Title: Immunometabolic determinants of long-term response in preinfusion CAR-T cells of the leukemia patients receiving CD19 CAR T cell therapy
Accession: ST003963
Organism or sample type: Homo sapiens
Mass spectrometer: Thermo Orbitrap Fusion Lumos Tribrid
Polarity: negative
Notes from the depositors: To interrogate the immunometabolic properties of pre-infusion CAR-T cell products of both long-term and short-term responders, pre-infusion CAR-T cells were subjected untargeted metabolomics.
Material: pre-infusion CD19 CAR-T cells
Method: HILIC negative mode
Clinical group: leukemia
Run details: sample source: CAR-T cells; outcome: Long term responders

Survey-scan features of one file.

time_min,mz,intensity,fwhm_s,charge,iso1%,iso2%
0.06,257.9471,9.2e4,15,-,-,-
0.06,243.8993,8.7e4,17,-,-,-
0.06,129.0922,5.4e4,13,-,-,-
0.06,134.8654,4.9e4,20,-,-,-
0.06,120.0166,4.4e4,36,-,-,-
0.06,293.0028,3.4e4,53,-,-,-
0.06,222.8842,3.3e4,15,-,-,-
0.06,183.0413,3.2e4,27,-,-,-
0.06,115.9494,2.8e4,5,-,-,-
0.06,223.0277,2.6e4,11,-,-,-
0.06,294.8882,2.6e4,13,-,-,-
0.07,202.0612,2.5e5,13,-,-,-
0.07,289.0868,1.3e5,3,-,-,-
0.07,96.0091,9.5e4,29,-,-,-
0.07,220.8870,9.0e4,8,-,-,-
0.07,316.9820,4.8e4,30,-,-,-
0.07,202.4723,4.2e4,6,-,-,-
0.07,83.0139,2.9e4,12,-,-,-
0.08,127.0150,1.9e5,32,-,-,-
0.08,129.0194,1.6e5,56,-,-,-
0.08,112.0041,1.6e5,18,-,-,-
0.08,160.9432,1.2e5,18,-,-,-
0.08,233.9242,1.2e5,44,-,-,-
0.08,87.0200,1.1e5,19,-,-,-
0.08,202.1026,1.0e5,5,-,-,-
0.08,201.6861,1.0e5,6,-,-,-
0.08,166.0509,6.6e4,22,-,-,-
0.08,131.0714,6.0e4,39,-,-,-
0.08,127.0037,5.7e4,13,-,-,-
0.08,97.0295,5.5e4,35,-,-,-
0.08,143.0462,5.1e4,53,-,-,-
0.08,89.8135,3.7e4,7,-,-,-
0.08,97.0659,3.7e4,45,-,-,-
0.08,110.0361,3.5e4,21,-,-,-
0.08,153.0193,3.2e4,11,-,-,-
0.08,140.9861,3.2e4,12,-,-,-
0.08,142.0145,2.9e4,16,-,-,-
0.08,257.9391,2.5e4,5,-,-,-
0.09,287.9791,1.0e5,18,-,-,-
0.09,292.9458,9.1e4,44,-,-,-
0.09,76.9700,7.4e4,53,-,-,-
0.09,280.9973,5.7e4,14,-,-,-
0.09,334.9384,5.2e4,18,-,-,-
0.09,297.9589,4.7e4,30,-,-,-
0.09,174.8874,3.1e4,8,-,-,-
0.09,255.1967,2.7e4,8,-,-,-
0.10,234.9758,1.3e5,26,-,-,-
0.10,124.0040,1.2e5,27,-,-,-
0.10,310.9020,1.1e5,18,-,-,-
0.10,311.9746,9.1e4,10,-,-,-
0.10,120.0568,8.6e4,33,-,-,-
0.10,221.0307,8.6e4,25,-,-,-
0.10,149.0244,8.5e4,20,-,-,-
0.10,257.9605,6.3e4,16,-,-,-
0.10,74.0247,4.0e4,41,-,-,-
0.10,276.9314,3.8e4,31,-,-,-
0.10,199.0362,3.7e4,10,-,-,-
0.10,142.0202,3.6e4,47,-,-,-
0.10,163.0400,3.4e4,16,-,-,-
0.10,305.9868,3.2e4,37,-,-,-
0.10,171.0414,3.0e4,11,-,-,-
0.10,121.0139,2.9e4,17,-,-,-
0.10,197.0430,2.8e4,11,-,-,-
0.10,243.0063,2.5e4,4,-,-,-
0.11,95.0251,2.8e5,40,-,-,-
0.11,99.0088,2.2e5,35,-,-,-
0.11,103.0150,2.2e5,17,-,-,-
0.11,292.8914,1.6e5,32,-,-,-
0.11,109.9997,1.3e5,14,-,-,-
0.11,115.0150,8.7e4,32,-,-,-
0.11,234.9215,8.2e4,46,-,-,-
0.11,287.9755,7.6e4,34,-,-,-
0.11,197.0610,6.7e4,3,-,-,-
0.11,110.0248,5.2e4,45,-,-,-
0.11,236.9711,4.8e4,20,-,-,-
0.11,258.9577,4.6e4,19,-,-,-
0.11,208.9346,4.5e4,18,-,-,-
0.11,164.0214,3.7e4,32,-,-,-
0.11,170.0458,2.7e4,51,-,-,-
0.11,122.0329,1.2e5,30,-,-,-
0.11,118.0299,8.0e4,5,-,-,-
0.11,185.1184,6.5e4,54,-,-,-
0.11,150.1012,4.0e4,18,-,-,-
0.11,139.0400,3.7e4,49,-,-,-
0.11,149.0609,3.7e4,18,-,-,-
0.11,198.9908,3.1e4,28,-,-,-
0.12,113.9943,1.6e5,8,-,-,-
0.12,113.0244,1.5e5,33,-,-,-
0.12,128.0354,1.3e5,43,-,-,-
0.12,119.9470,1.3e5,44,-,-,-
0.12,174.9340,1.3e5,48,-,-,-
0.12,143.9914,1.2e5,45,-,-,-
0.12,202.0483,1.1e5,7,-,-,-
0.12,103.0401,9.6e4,52,-,-,-
0.12,161.0105,7.6e4,37,-,-,-
0.12,202.0409,7.5e4,4,-,-,-
0.12,202.1094,6.5e4,8,-,-,-
0.12,202.0518,6.5e4,5,-,-,-
0.12,198.9546,6.0e4,43,-,-,-
0.12,151.0402,5.8e4,24,-,-,-
0.12,116.9724,4.4e4,45,-,-,-
0.12,112.0405,4.1e4,52,-,-,-
0.12,71.0138,3.7e4,58,-,-,-
0.12,293.8910,3.6e4,30,-,-,-
0.12,336.8985,3.5e4,27,-,-,-
0.12,144.0303,3.5e4,32,-,-,-
0.12,264.9502,2.9e4,42,-,-,-
0.12,205.2061,2.9e4,6,-,-,-
0.12,220.1471,2.9e4,4,-,-,-
0.12,183.8639,2.7e4,8,-,-,-
0.13,123.0088,6.0e4,27,-,-,-
0.13,118.9653,3.1e4,47,-,-,-
0.13,126.0310,3.0e4,15,-,-,-
0.13,101.0357,2.6e4,3,-,-,-
0.13,216.8807,2.5e4,5,-,-,-
0.14,126.0560,3.1e4,53,-,-,-
0.15,141.0306,9.5e4,52,-,-,-
0.15,116.9248,6.0e4,12,-,-,-
0.15,141.0557,5.4e4,41,-,-,-
0.15,157.0256,3.8e4,28,-,-,-
0.15,92.9281,3.7e4,35,-,-,-
0.15,130.0591,3.0e4,41,-,-,-
0.15,258.9208,2.7e4,35,-,-,-
0.16,135.0451,1.8e5,18,-,-,-
0.16,173.0041,5.8e4,42,-,-,-
0.16,140.0353,5.0e4,36,-,-,-
0.16,111.0452,4.8e4,51,-,-,-
0.16,269.9155,4.7e4,43,-,-,-
0.16,130.9573,4.4e4,46,-,-,-
0.16,155.0350,2.9e4,43,-,-,-
0.16,169.0507,2.5e4,16,-,-,-
0.16,202.9573,2.5e4,22,-,-,-
0.16,180.0377,2.5e4,3,-,-,-
0.18,112.9825,4.8e4,6,-,-,-
0.19,153.0307,5.4e4,75,-,-,-
0.19,105.0379,4.2e4,29,-,-,-
0.19,409.1082,4.0e4,2,-,-,-
0.19,288.9756,3.3e4,51,-,-,-
0.20,197.9939,3.3e4,44,-,-,-
0.20,202.0579,2.8e5,3,-,-,-
0.20,117.0557,1.1e5,54,-,-,-
0.20,264.9401,4.7e4,50,-,-,-
0.20,158.8711,3.8e4,51,-,-,-
0.20,221.8420,2.8e4,27,-,-,-
0.20,109.0296,2.5e4,21,-,-,-
0.21,85.0068,6.7e4,4,-,-,-
0.22,158.9466,8.2e4,13,-,-,-
0.22,291.9886,6.2e4,26,-,-,-
0.22,156.0014,6.1e4,53,-,-,-
0.22,156.0303,5.8e4,24,-,-,-
0.22,178.2919,5.1e4,11,-,-,-
0.22,89.8136,4.0e4,7,-,-,-
0.22,156.9986,4.0e4,52,-,-,-
0.23,113.9943,1.5e5,4,-,-,-
0.23,86.0077,7.4e4,36,-,-,-
0.23,314.9280,6.1e4,15,-,-,-
0.23,372.9718,5.7e4,45,-,-,-
0.23,323.9610,4.8e4,47,-,-,-
0.23,83.0502,3.7e4,46,-,-,-
0.23,86.0013,3.1e4,22,-,-,-
0.23,139.0641,2.8e4,27,-,-,-
0.23,239.0595,2.5e4,13,-,-,-
0.24,111.0201,2.5e5,45,-,-,-
0.24,241.1442,3.2e4,28,-,-,-
0.24,157.0620,3.0e4,17,-,-,-
0.24,115.9494,2.6e4,16,-,-,-
0.24,197.0819,2.5e4,5,-,-,-
0.25,123.0200,6.5e4,32,-,-,-
0.25,315.8334,5.7e4,31,-,-,-
0.25,121.9441,4.8e4,43,-,-,-
0.25,125.0357,3.7e4,39,-,-,-
0.25,178.9838,3.5e4,39,-,-,-
0.26,158.9119,1.5e5,45,-,-,-
0.26,126.9050,7.4e4,50,-,-,-
0.26,273.8912,2.8e4,20,-,-,-
0.28,98.9756,4.3e4,25,-,-,-
0.28,179.0381,2.8e5,53,-,-,-
0.28,123.9021,2.8e5,29,-,-,-
0.28,131.0350,8.6e4,20,-,-,-
0.28,265.9468,8.3e4,52,-,-,-
0.28,275.0359,3.5e4,29,-,-,-
0.28,261.8923,3.0e4,31,-,-,-
0.29,113.9943,1.4e5,5,-,-,-
0.29,112.9903,5.9e4,3,-,-,-
0.29,143.0353,5.6e4,54,-,-,-
0.29,115.0513,4.1e4,44,-,-,-
0.30,213.8796,1.7e5,39,-,-,-
0.30,202.0482,6.6e4,7,-,-,-
0.30,97.0407,4.2e4,48,-,-,-
0.31,94.9719,1.1e5,50,-,-,-
0.31,215.9598,8.7e4,22,-,-,-
0.31,201.6826,7.4e4,3,-,-,-
0.31,112.9810,6.5e4,15,-,-,-
0.31,202.4725,6.0e4,5,-,-,-
0.31,116.9237,5.9e4,10,-,-,-
0.31,135.9393,3.0e4,14,-,-,-
0.32,102.0098,1.4e5,49,-,-,-
0.32,127.0037,3.6e4,9,-,-,-
0.32,138.9875,3.4e4,47,-,-,-
0.33,135.9502,5.7e4,4,-,-,-
0.35,153.8687,1.1e5,45,-,-,-
0.36,180.0339,2.8e4,40,-,-,-
0.37,113.9943,1.5e5,10,-,-,-
0.37,268.9421,1.4e5,35,-,-,-
0.38,255.8221,1.9e5,37,-,-,-
0.38,177.9032,9.9e4,40,-,-,-
0.38,201.6820,5.1e4,7,-,-,-
0.38,162.8391,4.1e4,28,-,-,-
0.38,286.8884,2.5e4,14,-,-,-
0.39,259.8161,6.6e4,36,-,-,-
0.39,168.9994,5.1e4,23,-,-,-
0.40,263.9496,2.2e5,47,-,-,-
0.40,257.8191,1.8e5,36,-,-,-
0.40,288.0183,4.6e4,39,-,-,-
0.40,233.9784,2.8e4,34,-,-,-
0.40,157.0620,2.5e4,34,-,-,-
0.41,112.9893,1.2e5,4,-,-,-
0.41,215.8768,7.6e4,32,-,-,-
0.41,135.9496,5.7e4,8,-,-,-
0.41,317.8304,4.4e4,25,-,-,-
0.41,177.9131,4.4e4,33,-,-,-
0.41,208.9307,3.9e4,13,-,-,-
0.41,208.9212,3.2e4,22,-,-,-
0.41,230.9797,2.9e4,38,-,-,-
0.41,243.1598,2.6e4,15,-,-,-
0.42,116.9339,2.6e5,11,-,-,-
0.42,85.0066,5.1e4,18,-,-,-
0.42,112.9823,4.2e4,7,-,-,-
0.42,272.8832,3.8e4,14,-,-,-
0.42,116.9250,3.7e4,8,-,-,-
0.43,214.8797,1.4e5,35,-,-,-
0.43,160.8420,3.9e4,38,-,-,-
0.43,109.9421,2.4e5,33,-,-,-
0.43,160.9115,1.5e5,46,-,-,-
0.43,216.8771,4.8e4,28,-,-,-
0.43,127.0034,3.1e4,6,-,-,-
0.43,97.9313,2.5e4,25,-,-,-
0.44,187.8611,1.2e5,29,-,-,-
0.44,189.8581,7.4e4,33,-,-,-
0.44,219.8454,4.4e4,21,-,-,-
0.44,243.0064,2.9e4,14,-,-,-
0.45,136.9912,6.3e4,54,-,-,-
0.47,94.9807,2.9e5,15,-,-,-
0.47,202.4755,6.8e4,4,-,-,-
0.47,241.8988,4.3e4,25,-,-,-
0.47,235.9500,3.1e4,11,-,-,-
0.49,133.0507,3.3e4,50,-,-,-
0.50,201.6854,8.0e4,6,-,-,-
0.50,155.8658,7.9e4,45,-,-,-
0.50,125.9289,5.8e4,48,-,-,-
0.50,202.1269,3.0e4,10,-,-,-
0.50,181.0253,2.5e4,26,-,-,-
0.51,158.9453,7.8e4,14,-,-,-
0.51,116.9338,2.5e5,4,-,-,-
0.51,112.9890,1.4e5,5,-,-,-
0.52,156.0052,3.3e4,39,-,-,-
0.53,184.9380,2.3e5,45,-,-,-
0.53,118.9269,1.9e5,4,-,-,-
0.53,127.0035,3.1e4,4,-,-,-
0.53,156.9908,3.0e4,53,-,-,-
0.54,202.4725,6.4e4,5,-,-,-
0.54,272.8833,4.6e4,8,-,-,-
0.54,202.0361,4.3e4,4,-,-,-
0.56,139.9381,2.4e5,35,-,-,-
0.56,202.1052,6.5e4,8,-,-,-
0.56,220.1471,2.8e4,25,-,-,-
0.56,199.0205,2.5e4,6,-,-,-
0.57,94.9807,2.9e5,11,-,-,-
0.58,116.9340,2.7e5,6,-,-,-
0.58,112.9897,1.6e5,4,-,-,-
0.58,116.0100,9.2e4,49,-,-,-
0.58,158.9458,8.7e4,14,-,-,-
0.58,158.9468,6.1e4,15,-,-,-
0.58,85.0059,4.3e4,13,-,-,-
0.58,200.9121,2.5e4,29,-,-,-
0.58,158.9491,2.7e4,9,-,-,-
0.58,127.0035,2.7e4,3,-,-,-
0.60,113.9943,1.4e5,12,-,-,-
0.61,123.9021,2.9e5,20,-,-,-
0.61,201.6862,9.5e4,4,3,36,-
0.61,79.9564,3.9e4,3,-,-,-
0.61,110.0361,2.7e4,10,-,-,-
0.62,202.0963,2.0e5,2,-,-,-
0.62,288.0090,9.1e4,16,-,-,-
0.62,135.9498,6.9e4,14,-,-,-
0.62,291.9697,5.7e4,53,-,-,-
0.62,171.0776,5.3e4,54,-,-,-
0.62,193.8804,3.6e4,41,-,-,-
0.62,271.2276,2.8e4,24,-,-,-
0.62,195.8756,2.7e4,18,-,-,-
0.63,118.9269,1.8e5,7,-,-,-
0.63,138.9408,7.8e4,47,-,-,-
0.63,74.7369,7.2e4,2,-,-,-
0.63,74.7356,6.3e4,3,-,-,-
0.63,138.9439,5.7e4,46,-,-,-
0.63,164.9513,2.7e4,39,-,-,-
0.64,105.9604,9.4e4,3,-,-,-
0.64,90.0097,3.1e4,3,-,-,-
0.64,291.1997,2.5e4,15,-,-,-
0.65,253.0829,1.5e5,3,-,-,-
0.66,85.9996,6.4e4,36,-,-,-
0.66,200.0201,2.8e4,3,-,-,-
0.66,136.9485,1.6e5,53,-,-,-
0.66,111.9375,1.1e5,45,-,-,-
0.66,210.9995,5.5e4,17,-,-,-
0.66,202.0377,4.3e4,9,-,-,-
0.66,115.0259,2.9e4,6,-,-,-
0.66,235.9501,2.8e4,8,-,-,-
0.66,94.9251,2.7e4,20,-,-,-
0.66,172.0618,2.7e4,23,-,-,-
0.67,127.8974,5.9e4,57,-,-,-
0.67,138.9377,2.6e4,47,-,-,-
0.68,112.9901,1.4e5,8,-,-,-
0.68,94.0047,5.7e4,6,-,-,-
0.69,441.2032,7.6e4,3,-,-,-
0.70,113.9942,1.4e5,3,-,-,-
0.70,136.0404,3.6e4,9,-,-,-
0.71,202.0572,1.7e5,4,-,-,-
0.71,201.6841,1.2e5,3,-,-,-
0.71,202.1024,1.0e5,10,-,-,-
0.71,162.9560,6.1e4,45,-,-,-
0.71,201.3523,5.8e4,13,-,-,-
0.71,202.0313,3.6e4,5,-,-,-
0.71,202.1133,3.1e4,7,-,-,-
0.71,243.0064,3.1e4,19,-,-,-
0.71,197.9636,3.0e4,44,-,-,-
0.71,127.0036,2.9e4,12,-,-,-
0.71,149.9052,2.6e4,35,-,-,-
0.72,116.9347,2.1e5,5,-,-,-
0.72,249.0225,1.1e5,3,-,-,-
0.72,202.4760,5.4e4,5,-,-,-
0.72,160.8684,3.4e4,46,-,-,-
0.72,199.0230,2.7e4,11,-,-,-
0.73,114.0197,2.0e5,44,-,-,-
0.73,142.0411,3.2e4,46,-,-,-
0.73,260.9970,2.5e4,20,-,-,-
0.74,186.9335,8.9e4,44,-,-,-
0.74,141.9376,6.6e4,47,-,-,-
0.74,178.2916,5.2e4,9,-,-,-
0.74,136.9422,5.1e4,45,-,-,-
0.74,211.0356,2.5e4,4,-,-,-
0.75,94.9807,2.9e5,5,-,-,-
0.75,109.9421,2.6e5,15,-,-,-
0.75,244.9758,5.7e4,53,-,-,-
0.75,474.9642,4.9e4,53,-,-,-
0.75,116.9246,3.3e4,5,-,-,-
0.75,184.0615,2.8e4,43,-,-,-
0.75,281.9835,2.5e4,6,-,-,-
0.75,139.9381,2.7e5,13,-,-,-
0.75,116.9341,2.5e5,9,-,-,-
0.75,113.9943,1.3e5,5,-,-,-
0.75,116.9238,4.6e4,12,-,-,-
0.75,197.0934,4.3e4,35,-,-,-
0.75,298.9226,4.2e4,6,-,-,-
0.75,158.9313,4.0e4,3,-,-,-
0.75,124.9840,3.1e4,40,-,-,-
0.76,421.2268,1.6e5,3,1,27,-
0.76,195.9064,3.3e4,11,-,-,-
0.76,80.9743,3.2e4,31,-,-,-
0.78,89.0244,2.9e5,8,-,-,-
0.78,321.2105,6.2e4,3,-,-,-
0.78,307.1946,3.4e4,4,-,-,-
0.78,144.0302,2.8e4,5,-,-,-
0.79,279.1635,1.4e5,3,-,-,-
0.79,337.2054,5.7e4,3,-,-,-
0.79,213.1493,5.5e4,53,-,-,-
0.79,323.1897,3.4e4,3,-,-,-
0.80,287.9792,1.0e5,10,-,-,-
0.80,103.0149,7.1e4,25,-,-,-
0.80,379.2436,4.6e4,3,-,-,-
0.80,365.2277,3.5e4,5,-,-,-
0.80,240.0705,2.8e4,6,-,-,-
0.81,465.3044,2.9e5,3,1,32,-
0.81,309.1739,1.6e5,3,-,-,-
0.81,168.9894,1.2e5,3,-,-,-
0.81,212.9789,4.3e4,3,-,-,-
0.84,426.9677,3.1e4,3,-,-,-
0.84,485.0687,2.3e5,3,1,25,-
0.84,400.1220,1.1e5,8,2,64,-
0.84,698.2872,1.0e5,6,1,44,-
0.84,671.2686,9.0e4,6,1,38,39
0.84,268.9631,4.6e4,51,-,-,-
0.84,717.2749,3.7e4,4,2,83,-
0.84,220.1470,3.4e4,10,-,-,-
0.84,130.9312,2.9e4,12,-,-,-
0.85,227.9730,1.5e5,76,-,-,-
0.85,125.9000,1.5e5,57,-,-,-
0.85,197.8084,1.2e5,9,-,-,-
0.85,443.2473,1.0e5,3,1,37,-
0.85,245.9836,9.3e4,54,-,-,-
0.85,195.8111,8.4e4,9,-,-,-
0.85,112.9902,7.7e4,14,-,-,-
0.85,191.1077,5.9e4,53,-,-,-
0.85,199.8057,5.5e4,7,-,-,-
0.85,353.2005,4.9e4,4,-,-,-
0.85,299.0262,4.6e4,4,-,-,-
0.85,637.1751,4.1e4,3,-,-,-
0.85,217.0117,3.9e4,52,-,-,-
0.85,432.9537,3.8e4,51,-,-,-
0.85,255.1969,3.7e4,7,-,-,-
